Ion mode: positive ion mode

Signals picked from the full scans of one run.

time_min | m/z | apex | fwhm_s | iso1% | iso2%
4.10 | 670.019 | 7.9e3 | 2 | - | -
4.10 | 665.221 | 7.9e3 | 2 | - | -
4.10 | 666.805 | 7.8e3 | 2 | - | -
4.10 | 661.411 | 7.5e3 | 2 | 45 | -
4.10 | 675.609 | 6.7e3 | 2 | - | -
4.10 | 554.018 | 6.3e3 | 2 | - | -
4.10 | 554.841 | 5.7e3 | 2 | 66 | -
4.10 | 561.184 | 5.2e3 | 2 | 98 | -
4.10 | 554.676 | 5.1e3 | 2 | 102 | -
4.10 | 667.006 | 4.8e3 | 2 | - | -
4.10 | 675.017 | 4.5e3 | 2 | - | -
4.10 | 670.422 | 4.3e3 | 2 | - | -
4.10 | 558.840 | 4.2e3 | 2 | 82 | -
4.10 | 671.010 | 3.9e3 | 1 | - | -
4.10 | 669.814 | 3.3e3 | 2 | - | -
4.10 | 671.210 | 3.1e3 | 1 | - | -
4.11 | 674.415 | 2.3e4 | 2 | 41 | -
4.11 | 564.194 | 2.0e4 | 2 | 59 | -
4.11 | 565.018 | 2.0e4 | 2 | 53 | -
4.11 | 674.617 | 1.9e4 | 2 | - | -
4.11 | 683.421 | 1.8e4 | 2 | - | -
4.11 | 837.272 | 1.8e4 | 3 | - | -
4.11 | 674.217 | 1.6e4 | 2 | - | -
4.11 | 564.850 | 1.4e4 | 2 | 134 | -
4.11 | 838.509 | 1.2e4 | 2 | 57 | -
4.11 | 565.848 | 1.1e4 | 2 | 60 | -
4.11 | 837.022 | 1.0e4 | 2 | 164 | -
4.11 | 683.623 | 1.0e4 | 3 | - | -
4.11 | 565.682 | 9.3e3 | 2 | 95 | -
4.11 | 568.689 | 9.1e3 | 3 | 71 | -
4.11 | 838.263 | 8.5e3 | 2 | 125 | -
4.11 | 562.180 | 7.3e3 | 2 | 51 | -
4.11 | 675.211 | 6.9e3 | 2 | - | -
4.11 | 670.220 | 6.6e3 | 3 | - | -
4.11 | 568.858 | 6.2e3 | 2 | - | -
4.11 | 850.758 | 4.3e3 | 2 | - | -
4.11 | 675.811 | 4.1e3 | 2 | - | -
4.11 | 575.180 | 3.8e3 | 2 | 73 | -
4.11 | 568.179 | 3.8e3 | 1 | - | -
4.11 | 679.813 | 3.1e3 | 1 | - | -
4.12 | 572.355 | 2.2e4 | 2 | 66 | -
4.12 | 571.698 | 2.2e4 | 2 | - | -
4.12 | 683.221 | 2.0e4 | 2 | 51 | -
4.12 | 848.276 | 1.8e4 | 2 | 66 | -
4.12 | 572.189 | 1.6e4 | 3 | 117 | -
4.12 | 682.030 | 1.6e4 | 2 | - | -
4.12 | 682.630 | 1.5e4 | 2 | - | -
4.12 | 683.021 | 1.4e4 | 2 | 41 | -
4.12 | 578.700 | 1.4e4 | 2 | 161 | -
4.12 | 573.184 | 1.3e4 | 2 | - | -
4.12 | 849.516 | 1.2e4 | 2 | - | -
4.12 | 571.364 | 1.2e4 | 2 | - | -
4.12 | 848.028 | 1.1e4 | 3 | 156 | -
4.12 | 859.028 | 9.0e3 | 3 | 54 | 62
4.12 | 569.683 | 8.5e3 | 2 | - | -
4.12 | 569.518 | 7.4e3 | 2 | - | -
4.12 | 682.829 | 7.1e3 | 2 | - | -
4.12 | 576.855 | 7.0e3 | 2 | 70 | -
4.12 | 573.518 | 6.5e3 | 2 | - | -
4.12 | 678.822 | 6.4e3 | 2 | - | -
4.12 | 850.018 | 6.2e3 | 2 | - | -
4.12 | 679.024 | 6.1e3 | 2 | - | -
4.12 | 568.532 | 5.5e3 | 3 | - | -
4.12 | 683.821 | 4.9e3 | 2 | - | -
4.12 | 562.014 | 4.8e3 | 2 | 102 | -
4.12 | 566.674 | 4.8e3 | 2 | - | -
4.12 | 678.618 | 4.2e3 | 1 | - | -
4.12 | 574.011 | 4.0e3 | 2 | - | -
4.12 | 574.178 | 4.0e3 | 2 | - | -
4.12 | 575.857 | 4.0e3 | 1 | - | -
4.12 | 850.507 | 3.4e3 | 1 | 100 | -
4.12 | 679.225 | 3.4e3 | 1 | - | -
4.12 | 862.011 | 3.4e3 | 2 | - | -
4.12 | 691.236 | 2.3e4 | 2 | - | -
4.12 | 692.027 | 2.1e4 | 2 | - | -
4.12 | 578.870 | 2.1e4 | 2 | 69 | -
4.12 | 692.226 | 1.8e4 | 2 | - | -
4.12 | 859.281 | 1.7e4 | 2 | 65 | -
4.12 | 859.534 | 1.6e4 | 2 | - | -
4.12 | 579.527 | 1.6e4 | 2 | 147 | -
4.12 | 690.833 | 1.5e4 | 2 | - | -
4.12 | 691.436 | 1.5e4 | 2 | - | -
4.12 | 691.828 | 1.3e4 | 2 | 51 | -
4.12 | 860.523 | 1.1e4 | 2 | - | -
4.12 | 692.426 | 1.1e4 | 2 | 38 | -
4.12 | 576.197 | 9.0e3 | 2 | - | -
4.12 | 576.032 | 8.5e3 | 2 | 38 | -
4.12 | 580.354 | 8.4e3 | 2 | 142 | -
4.12 | 860.273 | 8.1e3 | 2 | 133 | -
4.12 | 691.636 | 7.4e3 | 2 | - | -
4.12 | 572.034 | 7.4e3 | 2 | - | -
4.12 | 687.830 | 6.7e3 | 2 | - | -
4.12 | 576.688 | 6.6e3 | 2 | 111 | -
4.12 | 687.628 | 5.8e3 | 2 | - | -
4.12 | 583.197 | 5.8e3 | 2 | 105 | -
4.12 | 696.635 | 5.1e3 | 2 | - | -
4.12 | 582.689 | 5.0e3 | 1 | - | -
4.12 | 692.627 | 4.5e3 | 2 | - | -
4.12 | 569.351 | 4.2e3 | 2 | - | -
4.12 | 861.762 | 4.0e3 | 2 | - | -
4.12 | 577.684 | 3.7e3 | 2 | - | -
4.12 | 684.618 | 3.6e3 | 2 | - | -
4.12 | 688.027 | 3.5e3 | 2 | - | -
4.12 | 582.521 | 3.3e3 | 2 | - | -
4.13 | 586.207 | 2.5e4 | 2 | 62 | -
4.13 | 587.034 | 2.3e4 | 2 | - | -
4.13 | 700.039 | 2.3e4 | 2 | - | -
4.13 | 700.832 | 1.9e4 | 2 | - | -
4.13 | 870.540 | 1.7e4 | 2 | - | -
4.13 | 870.289 | 1.7e4 | 2 | 62 | -
4.13 | 701.033 | 1.6e4 | 2 | - | -
4.13 | 586.866 | 1.5e4 | 2 | 144 | -
4.13 | 700.241 | 1.5e4 | 2 | - | -
4.13 | 586.040 | 1.3e4 | 2 | 151 | -
4.13 | 699.639 | 1.2e4 | 2 | - | -
4.13 | 587.366 | 1.2e4 | 2 | 94 | -
4.13 | 700.635 | 1.1e4 | 2 | - | -
4.13 | 701.230 | 1.1e4 | 2 | - | -
4.13 | 871.527 | 1.0e4 | 2 | 61 | -
4.13 | 590.705 | 9.3e3 | 3 | 65 | -
4.13 | 870.038 | 9.0e3 | 2 | 56 | 68
4.13 | 693.020 | 8.9e3 | 2 | - | -
4.13 | 583.540 | 8.8e3 | 2 | - | -
4.13 | 584.191 | 8.2e3 | 2 | - | -
4.13 | 701.825 | 8.0e3 | 2 | - | -
4.13 | 871.277 | 7.3e3 | 2 | 127 | -
4.13 | 696.432 | 6.9e3 | 2 | - | -
4.13 | 590.872 | 6.9e3 | 2 | - | -
4.13 | 693.220 | 6.7e3 | 2 | - | -
4.13 | 705.235 | 5.6e3 | 2 | - | -
4.13 | 584.022 | 4.9e3 | 2 | 124 | -
4.13 | 588.687 | 4.9e3 | 2 | - | -
4.13 | 296.117 | 4.1e3 | 2 | - | -
4.13 | 872.766 | 3.9e3 | 2 | - | -
4.13 | 585.187 | 3.3e3 | 1 | - | -
4.13 | 696.837 | 3.2e3 | 1 | - | -
4.13 | 594.370 | 2.4e4 | 2 | 68 | -
4.13 | 593.712 | 2.3e4 | 2 | - | -
4.13 | 708.847 | 2.3e4 | 2 | - | -
4.13 | 708.645 | 2.1e4 | 2 | - | -
4.13 | 709.838 | 1.7e4 | 2 | - | -
4.13 | 709.639 | 1.6e4 | 2 | 47 | -
4.13 | 881.295 | 1.5e4 | 2 | 70 | -
4.13 | 881.547 | 1.4e4 | 2 | - | -
4.13 | 595.198 | 1.3e4 | 2 | - | -
4.13 | 708.445 | 1.3e4 | 2 | - | -
4.13 | 709.439 | 1.2e4 | 2 | - | -
4.13 | 709.047 | 1.2e4 | 2 | - | -
4.13 | 882.535 | 1.0e4 | 2 | 54 | -
4.13 | 593.378 | 1.0e4 | 2 | - | -
4.13 | 710.035 | 9.3e3 | 2 | 54 | -
4.13 | 881.044 | 8.0e3 | 3 | 61 | 71
4.13 | 583.364 | 6.7e3 | 3 | 92 | -
4.13 | 702.028 | 6.5e3 | 2 | - | -
4.13 | 709.246 | 6.5e3 | 2 | - | -
4.13 | 705.442 | 5.7e3 | 2 | - | -
4.13 | 299.112 | 5.4e3 | 2 | - | -
4.13 | 597.196 | 4.5e3 | 2 | 101 | -
4.13 | 585.027 | 3.6e3 | 1 | - | -
4.13 | 590.533 | 3.6e3 | 2 | - | -
4.13 | 883.778 | 3.5e3 | 2 | - | -
4.14 | 601.707 | 2.5e4 | 2 | 53 | -
4.14 | 601.053 | 2.4e4 | 2 | - | -
4.14 | 600.883 | 2.3e4 | 2 | 66 | -
4.14 | 717.653 | 2.0e4 | 2 | - | -
4.14 | 892.303 | 1.4e4 | 2 | 64 | -
4.14 | 602.042 | 1.3e4 | 2 | 59 | -
4.14 | 717.853 | 1.3e4 | 2 | - | -
4.14 | 600.716 | 1.3e4 | 2 | 114 | -
4.14 | 593.877 | 1.3e4 | 2 | 135 | -
4.14 | 717.250 | 1.1e4 | 2 | - | -
4.14 | 718.244 | 1.1e4 | 2 | 50 | -
4.14 | 892.051 | 8.5e3 | 2 | 162 | -
4.14 | 598.208 | 7.9e3 | 3 | - | -
4.14 | 598.045 | 7.5e3 | 2 | - | -
4.14 | 601.382 | 7.5e3 | 2 | - | -
4.14 | 591.528 | 6.7e3 | 2 | - | -
4.14 | 606.202 | 6.6e3 | 2 | - | -
4.14 | 718.052 | 6.2e3 | 2 | - | -
4.14 | 710.831 | 6.1e3 | 2 | - | -
4.14 | 598.869 | 5.8e3 | 2 | 79 | -
4.14 | 710.432 | 5.7e3 | 2 | - | -
4.14 | 598.701 | 5.6e3 | 2 | 103 | -
4.14 | 590.395 | 5.6e3 | 3 | - | -
4.14 | 604.699 | 5.1e3 | 2 | - | -
4.14 | 603.196 | 5.1e3 | 2 | 68 | -
4.14 | 591.364 | 4.9e3 | 3 | 153 | -
4.14 | 378.713 | 4.7e3 | 2 | - | -
4.14 | 724.481 | 4.7e3 | 3 | - | -
4.14 | 714.241 | 4.5e3 | 2 | - | -
4.14 | 599.703 | 4.2e3 | 1 | - | -
4.14 | 714.044 | 4.1e3 | 1 | - | -
4.14 | 714.443 | 3.8e3 | 2 | - | -
4.14 | 723.048 | 3.4e3 | 2 | - | -
4.14 | 604.534 | 3.4e3 | 2 | 98 | -
4.14 | 609.046 | 2.4e4 | 2 | 55 | -
4.14 | 608.219 | 2.3e4 | 2 | 65 | -
4.14 | 726.456 | 1.7e4 | 2 | - | -
4.14 | 726.255 | 1.6e4 | 2 | - | -
4.14 | 608.880 | 1.4e4 | 2 | 143 | -
